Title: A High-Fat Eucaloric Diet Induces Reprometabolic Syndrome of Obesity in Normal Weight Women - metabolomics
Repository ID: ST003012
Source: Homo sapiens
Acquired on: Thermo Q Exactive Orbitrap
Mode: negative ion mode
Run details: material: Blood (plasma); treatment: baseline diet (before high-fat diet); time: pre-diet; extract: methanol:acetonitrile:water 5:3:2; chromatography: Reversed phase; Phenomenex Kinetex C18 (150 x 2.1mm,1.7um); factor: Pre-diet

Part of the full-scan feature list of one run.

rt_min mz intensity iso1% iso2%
3.18 154.040 1.2e5 - -
3.18 116.962 1.2e5 - -
3.18 117.931 1.0e5 - -
3.18 253.217 7.7e4 - -
3.19 253.104 1.5e5 - -
3.20 129.054 6.8e4 - -
3.21 116.924 3.8e5 - -
3.21 268.096 1.8e5 - -
3.21 551.363 1.0e5 - -
3.21 256.132 1.0e5 - -
3.21 599.544 9.7e4 - -
3.21 175.081 8.7e4 - -
3.21 200.077 7.6e4 - -
3.21 417.323 3.4e5 - -
3.21 403.307 2.5e5 - -
3.22 242.116 2.8e5 - -
3.22 273.111 8.1e4 - -
3.22 83.026 7.9e4 - -
3.23 323.138 8.3e4 - -
3.24 139.014 8.2e4 - -
3.24 101.034 6.9e4 - -
3.24 116.923 3.3e5 - -
3.24 195.067 2.0e5 - -
3.24 253.085 1.8e5 - -
3.24 178.072 1.6e5 - -
3.24 295.264 1.5e5 - -
3.24 317.127 1.4e5 - -
3.24 254.080 1.2e5 - -
3.24 201.957 8.8e4 - -
3.24 271.095 8.4e4 - -
3.24 116.934 7.4e4 - -
3.24 258.111 6.8e4 - -
3.25 779.570 7.6e4 - -
3.26 117.931 8.9e4 - -
3.26 289.096 8.3e4 - -
3.26 220.084 7.8e4 - -
3.26 105.019 7.3e4 - -
3.26 189.097 7.1e4 - -
3.27 131.009 2.2e5 - -
3.27 133.998 1.1e5 - -
3.27 76.986 1.0e5 - -
3.27 148.087 9.0e4 - -
3.27 297.122 7.0e4 - -
3.28 106.070 1.0e5 - -
3.29 245.116 9.5e4 - -
3.29 453.271 8.8e4 - -
3.30 173.057 4.2e5 - -
3.30 308.127 8.1e4 - -
3.30 249.089 2.3e5 - -
3.30 332.138 1.8e5 - -
3.30 244.084 1.5e5 - -
3.30 127.014 1.3e5 - -
3.30 295.143 1.0e5 - -
3.30 162.086 9.9e4 - -
3.30 128.009 9.0e4 - -
3.30 186.066 7.8e4 - -
3.31 294.111 1.4e5 - -
3.31 271.095 1.1e5 - -
3.31 116.962 9.9e4 - -
3.31 207.088 8.7e4 - -
3.31 267.120 8.4e4 - -
3.31 117.931 8.3e4 - -
3.31 101.034 8.1e4 - -
3.32 346.154 9.8e4 - -
3.32 141.029 9.2e4 - -
3.32 295.106 7.4e4 - -
3.33 134.893 1.1e5 - -
3.33 306.122 1.3e5 - -
3.33 187.037 1.2e5 - -
3.33 159.041 8.9e4 - -
3.34 93.027 1.9e5 - -
3.34 120.043 1.8e5 - -
3.34 105.019 8.9e4 - -
3.35 184.026 1.0e5 - -
3.35 107.046 7.8e4 - -
3.36 103.016 1.1e5 - -
3.36 211.081 9.3e4 - -
3.36 76.986 7.2e4 - -
3.37 142.015 1.1e5 - -
3.37 495.406 8.3e4 - -
3.37 154.025 9.5e4 - -
3.37 79.016 8.7e4 - -
3.38 291.112 2.5e5 - -
3.38 290.116 1.6e5 - -
3.38 218.068 1.4e5 - -
3.38 77.013 1.3e5 - -
3.38 213.097 8.4e4 - -
3.38 242.080 8.2e4 - -
3.38 117.931 8.1e4 - -
3.38 671.351 8.1e4 - -
3.38 612.386 7.9e4 - -
3.38 323.138 6.4e4 - -
3.38 122.054 1.8e5 - -
3.38 145.038 1.5e5 - -
3.38 217.120 9.1e4 - -
3.38 153.030 7.3e4 - -
3.39 99.990 9.3e4 - -
3.39 453.271 8.4e4 - -
3.39 137.939 8.0e4 - -
3.40 593.479 2.2e5 50 -
